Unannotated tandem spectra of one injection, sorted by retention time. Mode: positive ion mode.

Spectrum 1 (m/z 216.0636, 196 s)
m/z (Th): 77.966 89.053 100.076 180.139 198.149 216.063
norm. int.: 4 4 4 7 13 100

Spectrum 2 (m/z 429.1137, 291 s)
m/z (Th): 123.044 145.026 185.043 224.066 232.071 266.054 307.079 347.136 383.083 429.114
norm. int.: 15 19 19 4 12 1 6 4 2 100

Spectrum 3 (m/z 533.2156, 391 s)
m/z (Th): 142.939 413.267 533.217
norm. int.: 100 12 21

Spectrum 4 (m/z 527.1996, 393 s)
m/z (Th): 315.051 331.082 393.210 411.221 429.232 447.243 491.176 501.937 509.187 527.202
norm. int.: 10 63 47 100 85 65 12 6 24 96

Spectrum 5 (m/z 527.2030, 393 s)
m/z (Th): 221.196 315.050 331.081 393.209 411.221 429.231 447.242 491.174 509.187 527.200
norm. int.: 5 9 78 44 100 67 56 8 18 94

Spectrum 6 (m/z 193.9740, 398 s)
m/z (Th): 77.969 102.022 111.969 129.979 130.017 135.044 141.971 152.947 170.958 170.972
norm. int.: 16 16 49 19 61 100 19 28 43 25

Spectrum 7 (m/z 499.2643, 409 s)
m/z (Th): 90.977 431.277 453.259
norm. int.: 36 42 100

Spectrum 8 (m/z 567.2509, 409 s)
m/z (Th): 90.977 158.965 431.275 453.259 469.293 487.300 521.247
norm. int.: 12 4 4 100 7 12 69

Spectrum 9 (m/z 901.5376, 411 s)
m/z (Th): 411.221 429.231 447.242 465.253 488.266 855.530 873.545
norm. int.: 18 31 93 100 4 46 6

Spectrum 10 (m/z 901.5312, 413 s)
m/z (Th): 393.210 411.221 429.232 447.242 465.253 511.258 855.531 873.546
norm. int.: 5 17 35 93 100 6 45 6

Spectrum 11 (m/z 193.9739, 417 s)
m/z (Th): 77.964 111.969 129.980 130.017 135.044 152.107 152.947 170.958 170.974 180.102
norm. int.: 18 41 22 32 100 74 39 45 46 45

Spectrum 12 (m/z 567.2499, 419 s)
m/z (Th): 90.977 431.277 453.259 521.247
norm. int.: 11 4 100 74

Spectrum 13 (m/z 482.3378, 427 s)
m/z (Th): 75.027 92.053 126.022 319.242 337.252 428.299 434.326 446.309 464.281 464.328
norm. int.: 100 26 10 7 16 16 11 25 13 6

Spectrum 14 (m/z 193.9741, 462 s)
m/z (Th): 77.974 102.023 111.969 129.979 130.018 135.044 149.060 152.948 170.958 170.974
norm. int.: 18 18 47 16 45 100 14 33 43 34

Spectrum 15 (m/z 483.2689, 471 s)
m/z (Th): 75.027 90.977 320.247 338.257 429.302 437.264
norm. int.: 12 75 5 5 20 100

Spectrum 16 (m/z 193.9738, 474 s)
m/z (Th): 111.969 130.017 135.044 142.979 152.948 153.040 170.958 170.973
norm. int.: 22 54 100 12 28 19 50 31

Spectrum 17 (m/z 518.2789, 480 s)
m/z (Th): 395.225 413.237 431.247 449.258 467.269 477.252 495.263
norm. int.: 15 68 100 66 71 15 34

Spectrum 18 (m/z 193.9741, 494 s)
m/z (Th): 77.977 111.969 130.017 135.044 141.970 149.059 170.958 170.973
norm. int.: 18 37 90 100 26 25 54 26

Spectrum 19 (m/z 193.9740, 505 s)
m/z (Th): 111.969 115.897 129.980 130.017 135.044 152.948 153.041 155.975 170.958 170.972
norm. int.: 30 12 14 32 100 27 17 16 50 21

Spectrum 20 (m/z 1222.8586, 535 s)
m/z (Th): 437.264 438.267 829.554 830.561
norm. int.: 100 49 6 13

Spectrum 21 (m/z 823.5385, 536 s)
m/z (Th): 395.226 413.237 431.187 431.248 449.195 449.258 467.267 823.540
norm. int.: 10 49 4 81 4 100 17 57

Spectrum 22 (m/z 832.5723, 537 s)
m/z (Th): 268.264 299.258 379.224 422.267 440.278
norm. int.: 6 100 4 23 37

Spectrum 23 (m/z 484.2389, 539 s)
m/z (Th): 88.040 106.050 124.938 155.010 167.980 299.259 379.224 423.189 438.268 484.241
norm. int.: 12 5 7 7 29 31 4 100 35 41

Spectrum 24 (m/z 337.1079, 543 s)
m/z (Th): 86.936 155.960 222.811 244.033 332.077 337.105
norm. int.: 3 3 3 3 3 100

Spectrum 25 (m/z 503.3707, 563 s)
m/z (Th): 89.061 91.921 277.178 311.899 373.291 485.365 503.372
norm. int.: 2 2 12 2 2 14 100

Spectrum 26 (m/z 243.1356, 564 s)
m/z (Th): 216.077 243.136
norm. int.: 9 100

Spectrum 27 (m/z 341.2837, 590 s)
m/z (Th): 81.071 85.066 95.086 109.101 135.117 159.117 213.164 227.180 323.274 341.283
norm. int.: 9 12 11 13 17 10 14 12 100 65

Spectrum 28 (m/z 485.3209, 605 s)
m/z (Th): 187.037 321.277 485.318
norm. int.: 75 100 97

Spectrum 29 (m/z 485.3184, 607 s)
m/z (Th): 187.037 321.276 485.324
norm. int.: 55 80 100

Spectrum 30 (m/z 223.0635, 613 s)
m/z (Th): 93.070 95.086 107.086 109.101 112.967 140.962 158.972 163.149 209.012 223.064
norm. int.: 13 16 16 16 16 17 22 18 15 100

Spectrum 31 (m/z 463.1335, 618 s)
m/z (Th): 91.058 165.091 167.055 223.064 225.043 227.022 283.030 285.009 299.062 355.070
norm. int.: 18 13 21 59 61 12 11 19 100 19

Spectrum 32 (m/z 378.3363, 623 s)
m/z (Th): 184.889 332.293 378.335
norm. int.: 1 30 100

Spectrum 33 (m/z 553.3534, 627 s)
m/z (Th): 349.212 485.361
norm. int.: 17 100

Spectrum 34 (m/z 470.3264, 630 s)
m/z (Th): 187.038 188.071 189.074 296.997 321.274 426.342 429.261 444.353 452.321 470.327
norm. int.: 4 4 6 5 5 13 10 10 11 100

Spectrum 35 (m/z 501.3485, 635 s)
m/z (Th): 90.977 175.073 203.069 219.063 305.283 321.279 457.366 468.360 483.344 501.356
norm. int.: 3 3 3 13 5 4 3 33 21 100

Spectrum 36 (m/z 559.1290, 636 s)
m/z (Th): 341.242 491.311 513.292 559.132
norm. int.: 13 100 19 64

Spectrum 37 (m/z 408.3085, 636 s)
m/z (Th): 81.019 94.027 150.089 164.105 178.120 206.152 221.176 236.162 250.178 266.174
norm. int.: 95 40 15 15 15 13 23 13 100 22

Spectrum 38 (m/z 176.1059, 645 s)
m/z (Th): 82.053 93.045 94.053 95.061 108.069 134.072 135.079 153.090 176.106
norm. int.: 7 4 13 4 5 46 100 4 41

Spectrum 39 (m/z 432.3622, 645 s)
m/z (Th): 150.068 151.076 152.084 164.083 165.091 191.107 414.350
norm. int.: 16 55 6 7 10 19 100

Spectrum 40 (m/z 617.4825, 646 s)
m/z (Th): 109.102 239.103 299.139 319.224 321.240 337.236 338.184 415.952 510.083 617.485
norm. int.: 4 4 6 35 23 4 4 4 3 100

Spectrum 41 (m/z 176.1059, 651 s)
m/z (Th): 82.053 93.045 94.053 95.061 108.069 134.071 135.079 153.090 176.106
norm. int.: 7 5 13 4 5 46 100 4 42

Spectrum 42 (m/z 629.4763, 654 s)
m/z (Th): 119.086 207.137 235.132 319.225 331.103 343.103 355.073 356.071 611.464 629.478
norm. int.: 3 3 3 3 41 13 3 3 5 100

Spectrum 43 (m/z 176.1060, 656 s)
m/z (Th): 82.053 93.045 94.053 95.061 108.069 134.071 135.079 153.090 176.106
norm. int.: 8 4 13 4 5 46 100 4 41

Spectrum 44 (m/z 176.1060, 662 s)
m/z (Th): 82.053 93.045 94.053 108.069 134.071 135.079 153.090 176.106
norm. int.: 8 4 12 5 45 100 4 43

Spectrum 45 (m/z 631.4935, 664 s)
m/z (Th): 98.986 136.084 253.123 264.271 265.274 321.240 321.277 333.240 333.279 631.492
norm. int.: 3 3 3 4 3 24 3 40 4 100

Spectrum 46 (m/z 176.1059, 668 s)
m/z (Th): 82.053 93.045 94.053 95.061 108.069 134.071 135.079 153.090 176.106
norm. int.: 8 5 14 4 5 49 100 4 40

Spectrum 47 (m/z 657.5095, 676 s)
m/z (Th): 95.087 115.037 195.100 235.130 445.366 485.396 517.390 557.420 565.457 657.508
norm. int.: 2 2 4 11 15 10 3 5 2 100

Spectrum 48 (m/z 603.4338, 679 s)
m/z (Th): 77.969 103.985 116.993 131.008 253.116 267.134 323.196 324.204 585.486 603.433
norm. int.: 7 4 7 5 3 36 3 40 6 100

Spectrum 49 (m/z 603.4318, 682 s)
m/z (Th): 77.970 91.923 103.985 116.993 131.008 267.133 323.196 324.204 325.211 603.435
norm. int.: 7 3 4 5 4 26 3 26 3 100

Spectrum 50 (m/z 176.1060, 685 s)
m/z (Th): 82.053 94.053 108.069 134.072 135.079 153.090 176.106
norm. int.: 6 12 4 45 100 4 41

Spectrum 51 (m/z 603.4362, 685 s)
m/z (Th): 77.970 91.924 103.985 116.993 131.009 253.119 267.133 324.204 325.213 603.435
norm. int.: 8 3 5 6 3 3 30 35 4 100

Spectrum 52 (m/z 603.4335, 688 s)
m/z (Th): 77.970 103.985 116.993 131.008 145.024 253.119 267.133 281.150 324.204 603.435
norm. int.: 10 6 6 6 3 3 32 3 37 100

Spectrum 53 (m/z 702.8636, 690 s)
m/z (Th): 90.977 158.964 226.952 294.939 362.927 430.914
norm. int.: 40 55 100 7 19 6

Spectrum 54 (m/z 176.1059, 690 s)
m/z (Th): 82.053 93.045 94.053 108.069 134.071 135.079 153.090 176.106
norm. int.: 7 4 12 5 43 100 4 44

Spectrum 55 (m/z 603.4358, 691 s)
m/z (Th): 77.969 103.985 116.993 267.133 281.149 323.196 324.204 325.211 590.185 603.435
norm. int.: 5 4 8 29 3 6 38 4 2 100

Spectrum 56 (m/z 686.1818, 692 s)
m/z (Th): 91.058 223.064 225.043 281.051 285.010 299.062 355.070 359.029 371.101 429.089
norm. int.: 37 47 48 10 51 95 100 17 20 18

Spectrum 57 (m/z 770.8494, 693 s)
m/z (Th): 90.977 158.964 226.952 294.940 362.927 430.914
norm. int.: 34 50 100 6 20 8

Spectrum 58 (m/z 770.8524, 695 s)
m/z (Th): 90.977 158.964 226.952 294.938 362.927 430.915
norm. int.: 38 53 100 5 22 10

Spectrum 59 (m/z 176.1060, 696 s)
m/z (Th): 82.053 93.045 94.053 108.069 134.072 135.079 153.090 176.106
norm. int.: 6 4 13 5 44 100 4 42

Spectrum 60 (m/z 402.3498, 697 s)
m/z (Th): 83.086 121.065 136.052 137.060 138.068 150.068 163.075 177.091 191.107 402.350
norm. int.: 2 2 16 40 25 11 6 54 4 100

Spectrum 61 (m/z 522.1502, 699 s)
m/z (Th): 91.058 149.045 167.056 239.095 281.051 283.031 299.062 344.977 359.029 415.037
norm. int.: 9 13 27 7 11 7 100 14 7 10

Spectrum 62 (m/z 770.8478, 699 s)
m/z (Th): 90.977 158.964 226.952 294.938 362.927 430.915
norm. int.: 41 54 100 5 25 9

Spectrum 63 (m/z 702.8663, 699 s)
m/z (Th): 90.977 158.964 226.952 294.939 362.927 430.913
norm. int.: 43 52 100 5 17 5

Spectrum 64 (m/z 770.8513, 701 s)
m/z (Th): 90.977 158.964 226.952 294.939 362.926 430.915
norm. int.: 38 54 100 6 20 10

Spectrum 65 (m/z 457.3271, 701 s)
m/z (Th): 104.993 119.008 397.305 457.327
norm. int.: 80 11 6 100

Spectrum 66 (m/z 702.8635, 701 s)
m/z (Th): 90.977 158.964 226.952 294.939 362.926 430.915
norm. int.: 40 54 100 7 20 5

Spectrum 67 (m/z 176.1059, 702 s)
m/z (Th): 82.053 93.045 94.053 108.069 134.071 135.079 153.090 176.106
norm. int.: 7 4 13 5 46 100 4 41

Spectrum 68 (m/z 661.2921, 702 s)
m/z (Th): 104.993 457.327 525.316
norm. int.: 30 100 10

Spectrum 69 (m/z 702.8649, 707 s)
m/z (Th): 90.977 158.964 226.952 294.939 362.927 430.913
norm. int.: 40 51 100 6 18 6

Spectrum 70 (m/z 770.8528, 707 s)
m/z (Th): 90.977 158.964 226.952 294.939 362.927 430.914
norm. int.: 35 53 100 7 23 9

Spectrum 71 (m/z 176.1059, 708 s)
m/z (Th): 82.053 94.053 108.069 134.072 135.079 153.090 176.106
norm. int.: 6 12 4 43 100 4 41

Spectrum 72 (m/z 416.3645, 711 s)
m/z (Th): 150.068 151.075 152.083 164.083 177.091 191.107 416.365
norm. int.: 25 100 10 5 4 29 99

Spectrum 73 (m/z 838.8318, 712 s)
m/z (Th): 90.977 158.964 226.952 294.938 362.927 430.915
norm. int.: 31 47 100 7 23 18

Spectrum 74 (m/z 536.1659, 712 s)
m/z (Th): 91.058 149.045 167.056 239.095 281.051 283.030 299.062 344.977 359.029 415.037
norm. int.: 6 21 23 8 13 6 100 16 9 13

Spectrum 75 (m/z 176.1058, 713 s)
m/z (Th): 82.053 93.045 94.053 108.069 134.072 135.079 176.106
norm. int.: 6 5 14 5 47 100 40

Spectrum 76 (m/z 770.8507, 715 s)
m/z (Th): 90.977 158.964 226.952 294.939 362.927 430.914
norm. int.: 35 51 100 5 22 10

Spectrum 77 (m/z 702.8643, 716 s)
m/z (Th): 90.977 158.964 226.952 294.939 362.927 430.915
norm. int.: 39 50 100 5 18 5

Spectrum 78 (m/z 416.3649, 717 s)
m/z (Th): 150.068 151.076 152.083 164.083 191.107 416.365
norm. int.: 23 100 10 6 31 99

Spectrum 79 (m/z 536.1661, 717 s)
m/z (Th): 91.058 149.045 167.056 239.095 281.051 283.030 299.062 344.976 359.029 415.037
norm. int.: 8 16 26 8 11 6 100 15 10 13

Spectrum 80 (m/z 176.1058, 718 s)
m/z (Th): 82.053 93.045 94.053 108.069 134.071 135.079 153.090 176.106
norm. int.: 6 5 14 5 46 100 4 40

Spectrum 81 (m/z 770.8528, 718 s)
m/z (Th): 90.977 158.964 226.952 294.939 362.927 430.914
norm. int.: 36 57 100 7 23 9

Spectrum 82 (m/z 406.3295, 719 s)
m/z (Th): 328.014 329.018 360.324 360.369 406.330
norm. int.: 6 20 92 6 100

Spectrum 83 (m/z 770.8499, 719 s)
m/z (Th): 90.977 158.964 226.952 294.939 362.926 430.914
norm. int.: 33 45 100 4 23 12

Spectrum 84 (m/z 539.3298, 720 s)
m/z (Th): 104.993 167.056 299.062 300.063 301.060 302.060 411.322 471.343
norm. int.: 45 8 8 13 14 11 4 100

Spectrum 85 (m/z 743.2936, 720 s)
m/z (Th): 90.977 104.993 411.320 471.343 539.331 607.315
norm. int.: 4 25 4 100 11 4

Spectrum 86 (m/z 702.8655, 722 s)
m/z (Th): 90.977 158.964 226.952 294.939 362.927 430.914
norm. int.: 39 54 100 6 19 5

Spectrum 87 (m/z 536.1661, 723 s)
m/z (Th): 91.058 149.045 167.056 239.095 281.051 283.030 299.062 344.977 359.030 415.037
norm. int.: 11 14 29 8 12 6 100 14 9 14

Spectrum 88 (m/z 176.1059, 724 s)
m/z (Th): 82.053 93.045 94.053 108.069 134.071 135.079 153.090 176.106
norm. int.: 5 4 13 4 45 100 4 41

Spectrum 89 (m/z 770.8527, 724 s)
m/z (Th): 90.977 158.964 226.952 294.938 362.927 430.914
norm. int.: 35 50 100 5 21 8

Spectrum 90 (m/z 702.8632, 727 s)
m/z (Th): 90.977 158.964 226.952 294.939 362.926 430.914
norm. int.: 41 55 100 6 20 5

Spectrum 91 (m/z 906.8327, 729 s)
m/z (Th): 90.977 158.964 226.952 294.940 362.927 430.914
norm. int.: 27 45 100 5 20 19

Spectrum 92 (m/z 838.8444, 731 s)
m/z (Th): 90.977 158.964 226.952 294.939 362.927 430.915
norm. int.: 28 45 100 4 24 17

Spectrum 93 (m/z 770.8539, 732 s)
m/z (Th): 90.977 158.964 226.952 294.940 362.926 430.914
norm. int.: 39 52 100 6 21 10

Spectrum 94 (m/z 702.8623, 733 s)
m/z (Th): 90.977 158.964 226.952 294.939 362.927 430.915
norm. int.: 41 53 100 7 19 4

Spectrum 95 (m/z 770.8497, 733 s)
m/z (Th): 90.977 158.964 226.952 294.939 362.927 430.914
norm. int.: 36 51 100 5 22 10

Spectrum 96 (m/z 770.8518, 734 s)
m/z (Th): 90.977 158.964 226.952 294.939 362.927 430.914
norm. int.: 34 47 100 6 22 11

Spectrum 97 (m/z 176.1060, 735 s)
m/z (Th): 82.053 94.053 108.069 134.072 135.079 153.090 176.106
norm. int.: 5 12 4 41 100 5 42

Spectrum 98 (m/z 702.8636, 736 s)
m/z (Th): 90.977 158.964 226.952 294.939 362.926 430.915
norm. int.: 42 55 100 6 20 5

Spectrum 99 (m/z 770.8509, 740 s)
m/z (Th): 90.977 158.964 226.952 294.939 362.927 430.914
norm. int.: 34 49 100 6 21 10

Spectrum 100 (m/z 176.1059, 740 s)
m/z (Th): 82.053 93.045 94.053 108.069 134.072 135.079 176.106
norm. int.: 6 4 13 4 46 100 40

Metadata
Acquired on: Q Exactive
Run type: blank
Method: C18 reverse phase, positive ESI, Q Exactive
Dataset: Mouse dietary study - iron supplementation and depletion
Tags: Dietary study, iron, metals
